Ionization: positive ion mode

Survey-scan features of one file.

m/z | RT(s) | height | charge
460.363 | 927 | 5.2e1 | -
676.648 | 927 | 4.5e1 | -
486.384 | 927 | 4.0e1 | -
256.907 | 927 | 3.8e1 | -
504.435 | 927 | 1.4e2 | -
483.447 | 927 | 1.0e2 | -
487.367 | 927 | 5.8e1 | -
760.542 | 927 | 4.8e1 | -
659.494 | 927 | 4.8e1 | -
649.603 | 927 | 4.4e1 | -
415.294 | 927 | 4.2e1 | -
371.274 | 927 | 4.0e1 | -
619.408 | 927 | 3.8e1 | -
407.332 | 927 | 3.7e1 | -
363.284 | 927 | 3.5e1 | -
571.456 | 928 | 8.2e1 | -
529.417 | 928 | 7.8e1 | -
607.577 | 928 | 6.9e1 | -
475.382 | 928 | 6.3e1 | -
499.491 | 928 | 5.8e1 | -
690.658 | 928 | 4.3e1 | -
351.260 | 928 | 3.7e1 | -
568.164 | 928 | 3.6e1 | -
438.374 | 928 | 1.0e2 | -
660.607 | 928 | 7.5e1 | -
527.508 | 928 | 6.3e1 | -
379.295 | 928 | 5.8e1 | -
485.470 | 928 | 5.6e1 | -
494.796 | 928 | 5.0e1 | -
354.285 | 928 | 3.5e1 | -
466.417 | 929 | 1.4e2 | -
535.485 | 929 | 1.3e2 | -
572.494 | 929 | 1.3e2 | -
410.342 | 929 | 8.9e1 | -
559.481 | 929 | 8.2e1 | -
502.412 | 929 | 7.4e1 | -
423.346 | 929 | 7.1e1 | -
468.361 | 929 | 6.3e1 | -
640.553 | 929 | 5.7e1 | -
447.344 | 929 | 5.7e1 | -
